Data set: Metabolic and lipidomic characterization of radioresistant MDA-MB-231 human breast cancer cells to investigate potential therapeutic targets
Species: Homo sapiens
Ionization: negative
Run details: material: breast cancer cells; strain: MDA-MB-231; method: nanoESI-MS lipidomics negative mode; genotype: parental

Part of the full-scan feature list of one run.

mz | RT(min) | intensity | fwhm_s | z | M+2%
1066.8 | 1.37 | 2.1e3 | 5 | - | -
637.1 | 1.37 | 2.0e3 | 8 | - | -
507.2 | 1.37 | 1.9e3 | 5 | - | -
612.9 | 1.37 | 3.7e3 | 16 | - | -
609.6 | 1.37 | 3.2e3 | 1 | - | -
833.4 | 1.37 | 2.5e3 | 18 | - | -
777.5 | 1.37 | 2.0e3 | 4 | - | -
560.2 | 1.37 | 4.3e3 | 11 | - | -
578.5 | 1.37 | 3.3e3 | 1 | - | -
591.1 | 1.37 | 3.1e3 | 12 | - | -
784.2 | 1.37 | 3.0e3 | 6 | - | -
883.5 | 1.37 | 2.9e3 | 3 | - | -
599.9 | 1.37 | 2.9e3 | 9 | - | -
602.0 | 1.37 | 2.0e3 | 7 | - | -
565.8 | 1.38 | 4.9e3 | 3 | - | -
863.7 | 1.38 | 4.4e3 | 5 | 1 | -
888.6 | 1.38 | 3.0e3 | 8 | - | -
834.3 | 1.38 | 2.6e3 | 5 | - | -
579.5 | 1.38 | 2.6e3 | 2 | - | -
626.2 | 1.38 | 2.2e3 | 6 | - | -
508.3 | 1.38 | 2.1e3 | 3 | - | -
746.4 | 1.38 | 2.0e3 | 4 | - | -
630.8 | 1.38 | 2.8e3 | 22 | - | -
614.5 | 1.38 | 2.7e3 | 3 | - | -
1040.6 | 1.38 | 2.7e3 | 13 | 1 | -
510.3 | 1.38 | 2.3e3 | 1 | - | -
643.0 | 1.38 | 2.2e3 | 7 | - | -
539.2 | 1.38 | 5.0e3 | 16 | - | -
608.0 | 1.38 | 4.6e3 | 7 | - | -
617.0 | 1.38 | 2.9e3 | 15 | - | -
832.6 | 1.38 | 2.7e3 | 6 | - | -
596.8 | 1.38 | 2.7e3 | 3 | - | -
806.8 | 1.38 | 2.6e3 | 3 | - | -
886.3 | 1.38 | 2.5e3 | 3 | - | -
1065.5 | 1.38 | 2.0e3 | 21 | - | -
1037.9 | 1.38 | 2.0e3 | 6 | - | -
548.1 | 1.38 | 2.0e3 | 3 | - | -
778.5 | 1.38 | 1.9e3 | 6 | - | -
1063.5 | 1.38 | 1.9e3 | 11 | - | -
534.4 | 1.38 | 3.9e3 | 3 | - | -
550.1 | 1.38 | 3.2e3 | 7 | - | -
806.6 | 1.38 | 2.7e3 | 5 | - | -
508.5 | 1.38 | 2.7e3 | 5 | - | -
549.3 | 1.38 | 2.4e3 | 13 | - | -
832.2 | 1.38 | 2.1e3 | 2 | - | -
538.1 | 1.38 | 4.2e3 | 4 | - | -
614.1 | 1.38 | 3.2e3 | 9 | - | -
634.2 | 1.38 | 2.5e3 | 3 | - | -
615.0 | 1.38 | 2.5e3 | 12 | - | -
625.9 | 1.38 | 2.1e3 | 2 | - | -
589.7 | 1.38 | 2.1e3 | 3 | - | -
816.2 | 1.38 | 2.0e3 | 7 | - | -
540.2 | 1.39 | 2.9e3 | 8 | - | -
615.0 | 1.39 | 2.7e3 | 14 | - | -
889.5 | 1.39 | 2.5e3 | 2 | - | -
811.1 | 1.39 | 1.9e3 | 12 | - | -
596.3 | 1.39 | 4.7e3 | 2 | - | -
611.2 | 1.39 | 4.5e3 | 5 | - | -
1040.8 | 1.39 | 2.7e3 | 1 | - | -
861.8 | 1.39 | 2.5e3 | 2 | - | -
764.5 | 1.39 | 2.1e3 | 5 | - | -
634.9 | 1.39 | 1.9e3 | 9 | - | -
509.2 | 1.39 | 5.0e3 | 10 | - | -
569.1 | 1.39 | 2.7e3 | 5 | - | -
807.1 | 1.39 | 2.7e3 | 4 | - | -
1068.9 | 1.39 | 1.9e3 | 9 | - | -
748.5 | 1.39 | 4.0e3 | 6 | 1 | -
861.6 | 1.39 | 3.2e3 | 8 | 1 | -
577.1 | 1.39 | 2.6e3 | 6 | - | -
806.3 | 1.39 | 2.4e3 | 7 | - | -
589.1 | 1.40 | 3.1e3 | 7 | - | -
833.4 | 1.40 | 2.5e3 | 8 | - | -
883.6 | 1.40 | 2.4e3 | 7 | 1 | -
835.6 | 1.40 | 4.4e3 | 4 | - | -
607.0 | 1.40 | 4.1e3 | 8 | - | -
638.1 | 1.40 | 2.2e3 | 4 | - | -
766.6 | 1.40 | 1.9e3 | 6 | 1 | -
568.2 | 1.40 | 4.9e3 | 9 | - | -
785.0 | 1.40 | 4.1e3 | 7 | - | -
611.8 | 1.40 | 3.3e3 | 3 | - | -
790.7 | 1.40 | 2.6e3 | 2 | - | -
591.2 | 1.40 | 3.2e3 | 10 | - | -
775.6 | 1.40 | 3.2e3 | 4 | - | -
819.7 | 1.40 | 1.8e3 | 2 | - | -
552.2 | 1.40 | 3.0e3 | 7 | - | -
598.2 | 1.40 | 2.5e3 | 12 | - | -
792.4 | 1.40 | 2.0e3 | 4 | - | -
615.0 | 1.41 | 2.8e3 | 4 | - | -
590.8 | 1.41 | 2.1e3 | 2 | - | -
1041.3 | 1.41 | 2.0e3 | 7 | - | -
775.8 | 1.41 | 1.9e3 | 2 | - | -
1014.4 | 1.41 | 1.9e3 | 7 | - | -
623.0 | 1.41 | 1.9e3 | 5 | - | -
774.6 | 1.41 | 2.4e3 | 2 | - | -
804.5 | 1.41 | 2.2e3 | 10 | - | -
1014.5 | 1.41 | 2.0e3 | 12 | - | -
538.6 | 1.41 | 3.7e3 | 3 | - | -
560.2 | 1.41 | 3.5e3 | 6 | - | -
589.8 | 1.41 | 2.6e3 | 3 | - | -
551.2 | 1.41 | 2.5e3 | 11 | - | -
776.6 | 1.41 | 2.5e3 | 8 | - | -
533.1 | 1.41 | 2.4e3 | 6 | - | -
837.5 | 1.41 | 2.3e3 | 7 | - | -
750.6 | 1.41 | 2.2e3 | 6 | - | -
666.3 | 1.41 | 2.0e3 | 6 | - | -
844.4 | 1.41 | 1.8e3 | 9 | - | -
630.0 | 1.41 | 1.8e3 | 11 | - | -
610.3 | 1.41 | 5.1e3 | 2 | - | -
560.5 | 1.41 | 3.8e3 | 3 | - | -
611.6 | 1.41 | 3.3e3 | 4 | - | -
873.6 | 1.41 | 2.1e3 | 5 | - | -
1066.6 | 1.41 | 2.1e3 | 17 | - | -
1042.5 | 1.41 | 1.9e3 | 9 | - | -
836.5 | 1.41 | 4.3e3 | 11 | 1 | -
606.3 | 1.41 | 2.8e3 | 5 | - | -
831.9 | 1.41 | 2.6e3 | 3 | - | -
510.4 | 1.41 | 2.6e3 | 6 | - | -
762.4 | 1.41 | 2.5e3 | 7 | - | -
637.3 | 1.41 | 1.9e3 | 10 | - | -
761.1 | 1.42 | 3.9e3 | 2 | - | -
590.2 | 1.42 | 3.4e3 | 10 | - | -
581.3 | 1.42 | 2.8e3 | 8 | - | -
746.5 | 1.42 | 2.4e3 | 10 | - | -
642.1 | 1.42 | 2.2e3 | 7 | - | -
1038.4 | 1.42 | 1.9e3 | 4 | - | -
619.0 | 1.42 | 1.9e3 | 7 | - | -
578.0 | 1.42 | 4.7e3 | 4 | - | -
540.1 | 1.42 | 3.4e3 | 5 | - | -
575.7 | 1.42 | 2.6e3 | 3 | - | -
666.1 | 1.42 | 2.2e3 | 7 | - | -
864.9 | 1.42 | 2.1e3 | 1 | 1 | -
857.7 | 1.42 | 2.1e3 | 2 | - | -
911.8 | 1.42 | 1.8e3 | 2 | - | -
567.1 | 1.42 | 4.0e3 | 7 | - | -
758.0 | 1.42 | 3.3e3 | 7 | 1 | -
533.2 | 1.42 | 2.5e3 | 6 | - | -
615.5 | 1.42 | 2.1e3 | 1 | - | -
805.7 | 1.42 | 2.7e3 | 6 | - | -
581.8 | 1.42 | 2.5e3 | 7 | - | -
642.1 | 1.42 | 2.2e3 | 3 | - | -
783.4 | 1.42 | 1.9e3 | 4 | - | -
818.5 | 1.43 | 3.5e3 | 6 | - | -
1058.6 | 1.43 | 2.5e3 | 3 | - | -
792.5 | 1.43 | 2.3e3 | 9 | - | -
816.4 | 1.43 | 2.3e3 | 8 | - | -
844.5 | 1.43 | 2.1e3 | 5 | - | -
1039.2 | 1.43 | 2.0e3 | 15 | 1 | -
507.1 | 1.43 | 2.3e3 | 6 | - | -
626.4 | 1.43 | 2.0e3 | 1 | - | -
631.7 | 1.43 | 2.0e3 | 6 | - | -
634.6 | 1.43 | 1.9e3 | 1 | - | -
1065.4 | 1.43 | 1.9e3 | 10 | - | -
805.1 | 1.43 | 1.8e3 | 4 | - | -
536.4 | 1.43 | 5.0e3 | 1 | - | -
608.1 | 1.43 | 4.9e3 | 9 | - | -
609.9 | 1.43 | 3.9e3 | 2 | - | -
790.2 | 1.43 | 3.2e3 | 6 | - | -
810.6 | 1.43 | 2.8e3 | 5 | - | -
832.7 | 1.43 | 2.2e3 | 7 | - | -
622.3 | 1.43 | 2.1e3 | 3 | - | -
807.7 | 1.43 | 5.0e3 | 15 | - | -
611.0 | 1.43 | 4.8e3 | 6 | - | -
863.6 | 1.43 | 4.4e3 | 4 | - | -
590.3 | 1.43 | 3.7e3 | 4 | - | -
809.7 | 1.43 | 2.7e3 | 2 | - | -
757.2 | 1.43 | 2.1e3 | 1 | - | -
616.1 | 1.43 | 4.9e3 | 7 | - | -
835.6 | 1.43 | 4.4e3 | 2 | 1 | -
593.4 | 1.43 | 3.3e3 | 4 | - | -
749.6 | 1.43 | 2.9e3 | 2 | - | -
618.2 | 1.43 | 2.8e3 | 15 | - | -
569.6 | 1.43 | 1.8e3 | 4 | - | -
609.4 | 1.44 | 4.7e3 | 6 | - | -
556.7 | 1.44 | 3.5e3 | 6 | - | -
831.5 | 1.44 | 2.6e3 | 9 | - | -
757.4 | 1.44 | 2.0e3 | 10 | - | -
833.2 | 1.44 | 1.9e3 | 4 | - | -
549.9 | 1.44 | 3.4e3 | 8 | - | -
614.0 | 1.44 | 3.1e3 | 6 | - | -
600.2 | 1.44 | 2.6e3 | 5 | - | -
833.9 | 1.44 | 2.2e3 | 2 | - | -
634.3 | 1.44 | 2.2e3 | 4 | - | -
623.6 | 1.44 | 2.0e3 | 17 | - | -
857.5 | 1.44 | 2.0e3 | 6 | - | -
758.8 | 1.44 | 2.7e3 | 6 | - | -
748.2 | 1.44 | 2.0e3 | 1 | - | -
766.6 | 1.44 | 1.8e3 | 6 | - | -
808.4 | 1.44 | 4.3e3 | 8 | - | -
615.3 | 1.44 | 2.6e3 | 5 | - | -
623.2 | 1.44 | 1.9e3 | 11 | - | -
507.3 | 1.44 | 1.9e3 | 2 | - | -
560.2 | 1.44 | 4.3e3 | 8 | - | -
789.4 | 1.44 | 3.8e3 | 5 | - | -
808.6 | 1.44 | 3.6e3 | 11 | 1 | -
776.6 | 1.44 | 2.9e3 | 2 | - | -
630.0 | 1.44 | 1.9e3 | 4 | - | -
886.6 | 1.45 | 4.6e3 | 10 | - | -
538.8 | 1.45 | 4.5e3 | 3 | 1 | -
550.2 | 1.45 | 3.4e3 | 8 | - | -
809.0 | 1.45 | 3.2e3 | 20 | 1 | -
833.7 | 1.45 | 2.8e3 | 7 | - | -
832.3 | 1.45 | 2.4e3 | 8 | - | -
575.8 | 1.45 | 2.3e3 | 2 | - | -
511.6 | 1.45 | 2.3e3 | 1 | - | -
750.5 | 1.45 | 2.2e3 | 2 | - | -
557.7 | 1.45 | 2.1e3 | 4 | - | -
1038.5 | 1.45 | 2.0e3 | 1 | - | -
838.4 | 1.45 | 2.0e3 | 4 | - | -
1013.5 | 1.45 | 1.9e3 | 7 | - | -
548.1 | 1.45 | 1.8e3 | 8 | - | -
863.7 | 1.45 | 5.1e3 | 5 | 1 | -
595.3 | 1.45 | 4.8e3 | 7 | - | -
578.3 | 1.45 | 4.6e3 | 2 | - | -
552.2 | 1.45 | 3.8e3 | 9 | 1 | -
885.2 | 1.45 | 3.8e3 | 2 | - | -
557.1 | 1.45 | 3.7e3 | 9 | - | -
805.6 | 1.45 | 3.0e3 | 5 | - | -
633.1 | 1.45 | 2.6e3 | 11 | - | -
783.8 | 1.45 | 2.5e3 | 11 | - | -
614.4 | 1.45 | 2.4e3 | 4 | - | -
1066.4 | 1.45 | 2.1e3 | 12 | - | -
579.7 | 1.45 | 2.0e3 | 1 | - | -
845.5 | 1.45 | 2.0e3 | 7 | - | -
569.2 | 1.45 | 2.7e3 | 5 | 1 | -
790.4 | 1.45 | 3.9e3 | 6 | - | -
718.6 | 1.45 | 3.4e3 | 7 | - | -
576.4 | 1.45 | 2.8e3 | 5 | - | -
597.9 | 1.45 | 2.7e3 | 16 | 1 | -
591.4 | 1.45 | 2.4e3 | 4 | - | -
606.2 | 1.45 | 2.2e3 | 3 | - | -
721.6 | 1.45 | 1.9e3 | 7 | - | -
512.1 | 1.46 | 2.2e3 | 9 | - | -
622.2 | 1.46 | 2.0e3 | 14 | - | -
508.3 | 1.46 | 1.9e3 | 4 | - | -
512.4 | 1.46 | 1.9e3 | 2 | - | -
553.1 | 1.46 | 1.9e3 | 2 | - | -
861.6 | 1.46 | 4.1e3 | 3 | - | -
577.6 | 1.46 | 2.5e3 | 3 | - | -
642.1 | 1.46 | 2.3e3 | 7 | - | -
626.2 | 1.46 | 2.3e3 | 6 | - | -
582.3 | 1.46 | 4.7e3 | 3 | - | -
748.7 | 1.46 | 3.4e3 | 3 | - | -
744.5 | 1.46 | 2.2e3 | 1 | - | -
559.7 | 1.46 | 5.0e3 | 8 | - | -
509.3 | 1.46 | 4.9e3 | 3 | - | -
588.9 | 1.46 | 3.8e3 | 3 | - | -
540.1 | 1.46 | 2.9e3 | 3 | - | -
775.6 | 1.46 | 2.6e3 | 5 | - | -
762.4 | 1.46 | 2.5e3 | 9 | - | -
1039.7 | 1.46 | 2.1e3 | 2 | - | -
864.8 | 1.46 | 2.1e3 | 1 | - | -
774.5 | 1.46 | 2.0e3 | 3 | - | -
814.7 | 1.46 | 2.0e3 | 2 | - | -
792.4 | 1.46 | 1.9e3 | 7 | 1 | -
834.9 | 1.46 | 1.9e3 | 2 | - | -
835.5 | 1.46 | 4.4e3 | 2 | - | -
609.7 | 1.46 | 4.2e3 | 9 | - | -
593.2 | 1.46 | 3.0e3 | 9 | - | -
631.0 | 1.46 | 2.6e3 | 7 | - | -
1067.7 | 1.46 | 2.5e3 | 8 | - | -
641.1 | 1.46 | 2.0e3 | 12 | - | -
601.0 | 1.46 | 1.9e3 | 10 | - | -
834.4 | 1.47 | 3.2e3 | 6 | - | -
862.6 | 1.47 | 2.4e3 | 6 | - | -
745.6 | 1.47 | 1.9e3 | 5 | - | -
807.8 | 1.47 | 4.8e3 | 18 | - | -
538.2 | 1.47 | 4.4e3 | 7 | - | -
836.9 | 1.47 | 2.4e3 | 2 | - | -
558.3 | 1.47 | 3.5e3 | 4 | - | -
640.1 | 1.47 | 2.4e3 | 10 | - | -
831.5 | 1.47 | 2.4e3 | 18 | - | -
630.3 | 1.47 | 2.1e3 | 6 | - | -
635.0 | 1.47 | 2.1e3 | 15 | - | -
1041.7 | 1.47 | 1.9e3 | 3 | - | -
588.1 | 1.47 | 4.0e3 | 11 | - | -
612.9 | 1.47 | 3.7e3 | 7 | - | -
883.7 | 1.47 | 2.7e3 | 3 | - | -
784.6 | 1.47 | 2.6e3 | 1 | - | -
806.4 | 1.47 | 2.3e3 | 1 | - | -
1040.3 | 1.47 | 2.0e3 | 3 | - | -
539.0 | 1.47 | 4.4e3 | 3 | - | -
783.9 | 1.47 | 3.0e3 | 12 | - | -
719.6 | 1.47 | 2.6e3 | 9 | - | -
624.0 | 1.47 | 2.3e3 | 12 | - | -
625.1 | 1.47 | 1.9e3 | 9 | - | -
761.4 | 1.48 | 4.2e3 | 13 | - | -
748.6 | 1.48 | 4.1e3 | 10 | - | -
590.1 | 1.48 | 3.6e3 | 5 | - | -
534.3 | 1.48 | 3.1e3 | 3 | - | -
818.7 | 1.48 | 2.9e3 | 3 | - | -
809.7 | 1.48 | 2.7e3 | 3 | - | -
632.3 | 1.48 | 2.4e3 | 10 | - | -
549.2 | 1.48 | 2.3e3 | 8 | - | -
634.9 | 1.48 | 2.3e3 | 7 | 1 | -
1068.0 | 1.48 | 2.2e3 | 27 | - | -
783.5 | 1.48 | 2.1e3 | 6 | - | -
631.6 | 1.48 | 2.0e3 | 3 | - | -
834.5 | 1.48 | 2.3e3 | 3 | - | -
835.6 | 1.48 | 4.5e3 | 8 | - | -
807.8 | 1.48 | 4.1e3 | 1 | 1 | -
576.4 | 1.48 | 2.6e3 | 2 | - | -
618.4 | 1.48 | 2.4e3 | 4 | - | -
666.1 | 1.48 | 2.0e3 | 8 | - | -
844.6 | 1.48 | 2.0e3 | 8 | - | -
559.2 | 1.48 | 4.7e3 | 2 | - | -
551.4 | 1.48 | 2.9e3 | 5 | - | -
1065.9 | 1.48 | 2.6e3 | 6 | - | -
569.1 | 1.48 | 2.2e3 | 4 | - | -
820.5 | 1.48 | 2.1e3 | 6 | - | -
1014.6 | 1.48 | 2.1e3 | 7 | - | -
634.2 | 1.48 | 2.1e3 | 5 | - | -
862.6 | 1.48 | 2.0e3 | 5 | - | -
751.6 | 1.48 | 1.9e3 | 9 | - | -
578.2 | 1.49 | 4.9e3 | 14 | - | -
509.1 | 1.49 | 4.8e3 | 8 | - | -
593.6 | 1.49 | 4.2e3 | 2 | - | -
718.6 | 1.49 | 3.7e3 | 6 | - | -
540.2 | 1.49 | 3.3e3 | 6 | - | -
558.1 | 1.49 | 3.3e3 | 4 | - | -
722.6 | 1.49 | 2.7e3 | 8 | - | -
556.8 | 1.49 | 2.5e3 | 2 | - | -
621.0 | 1.49 | 2.0e3 | 9 | - | -
642.2 | 1.49 | 1.8e3 | 3 | - | -
808.0 | 1.49 | 5.0e3 | 10 | 1 | -
582.9 | 1.49 | 4.9e3 | 26 | - | -
614.1 | 1.49 | 3.5e3 | 7 | - | -
576.1 | 1.49 | 3.4e3 | 11 | - | -
577.8 | 1.49 | 3.4e3 | 4 | - | -
818.5 | 1.49 | 3.1e3 | 3 | - | -
889.6 | 1.49 | 2.4e3 | 6 | - | -
511.7 | 1.49 | 2.0e3 | 3 | - | -
749.8 | 1.49 | 2.0e3 | 2 | - | -
549.5 | 1.49 | 1.9e3 | 2 | - | -
806.6 | 1.49 | 2.8e3 | 7 | - | -
750.6 | 1.49 | 2.4e3 | 5 | - | -
623.6 | 1.49 | 2.2e3 | 13 | - | -
636.1 | 1.49 | 1.9e3 | 4 | - | -
511.1 | 1.49 | 4.2e3 | 7 | - | -
864.6 | 1.49 | 3.4e3 | 3 | - | -
1040.7 | 1.49 | 2.3e3 | 4 | 1 | -
1012.5 | 1.49 | 2.1e3 | 8 | - | -
616.1 | 1.49 | 4.7e3 | 5 | - | -
607.9 | 1.49 | 4.2e3 | 2 | - | -
611.4 | 1.49 | 3.9e3 | 3 | - | -
581.4 | 1.49 | 2.3e3 | 7 | - | -
719.6 | 1.49 | 2.2e3 | 6 | - | -
833.3 | 1.49 | 2.1e3 | 7 | - | -
507.3 | 1.49 | 2.0e3 | 3 | - | -
595.1 | 1.50 | 4.5e3 | 1 | - | -
748.6 | 1.50 | 3.8e3 | 2 | - | -
533.2 | 1.50 | 2.4e3 | 6 | - | -
762.8 | 1.50 | 2.3e3 | 4 | - | -
816.5 | 1.50 | 1.9e3 | 4 | - | -
633.8 | 1.50 | 1.8e3 | 9 | - | -
818.4 | 1.50 | 3.6e3 | 4 | - | -
888.7 | 1.50 | 3.4e3 | 4 | - | -
556.3 | 1.50 | 2.3e3 | 4 | - | -
626.2 | 1.50 | 2.2e3 | 7 | - | -
719.8 | 1.50 | 2.0e3 | 1 | - | -
1042.4 | 1.50 | 1.8e3 | 18 | 1 | -
759.2 | 1.50 | 3.0e3 | 4 | - | -
1038.7 | 1.50 | 2.2e3 | 7 | - | -
773.6 | 1.50 | 2.2e3 | 4 | - | -
575.3 | 1.50 | 2.1e3 | 3 | - | -
666.3 | 1.50 | 2.0e3 | 4 | - | -
844.4 | 1.50 | 1.9e3 | 6 | - | -
568.3 | 1.50 | 4.7e3 | 2 | - | -
758.2 | 1.50 | 3.4e3 | 11 | - | -
600.0 | 1.50 | 2.2e3 | 2 | - | -
560.2 | 1.50 | 4.5e3 | 14 | - | -
789.3 | 1.50 | 3.9e3 | 8 | - | -
751.8 | 1.50 | 1.8e3 | 2 | - | -
509.1 | 1.51 | 5.0e3 | 4 | - | -
789.3 | 1.51 | 4.0e3 | 9 | - | -
589.0 | 1.51 | 3.6e3 | 11 | - | -
607.4 | 1.51 | 3.1e3 | 4 | - | -
722.6 | 1.51 | 1.8e3 | 2 | - | -
791.7 | 1.51 | 2.0e3 | 4 | - | -
539.1 | 1.51 | 4.3e3 | 3 | - | -
567.8 | 1.51 | 3.3e3 | 2 | - | -
632.8 | 1.51 | 2.6e3 | 4 | - | -
613.7 | 1.51 | 2.6e3 | 9 | - | -
775.8 | 1.51 | 2.1e3 | 3 | - | -
1059.0 | 1.51 | 1.9e3 | 7 | 1 | -
558.2 | 1.51 | 4.1e3 | 4 | - | -
582.0 | 1.51 | 3.7e3 | 1 | - | -
540.2 | 1.51 | 2.9e3 | 6 | - | -
861.7 | 1.51 | 2.9e3 | 3 | 1 | -
640.0 | 1.51 | 2.8e3 | 6 | - | -
532.8 | 1.52 | 2.2e3 | 2 | - | -
812.3 | 1.52 | 1.9e3 | 6 | 1 | -
785.2 | 1.52 | 4.4e3 | 3 | - | -
598.4 | 1.52 | 2.6e3 | 9 | - | -
1014.6 | 1.52 | 2.0e3 | 11 | - | -
642.1 | 1.52 | 2.4e3 | 7 | - | -
624.2 | 1.52 | 2.2e3 | 6 | - | -
576.6 | 1.52 | 2.1e3 | 3 | - | -
607.0 | 1.52 | 4.1e3 | 10 | - | -
600.1 | 1.52 | 2.6e3 | 4 | - | -
598.7 | 1.52 | 2.1e3 | 6 | - | -
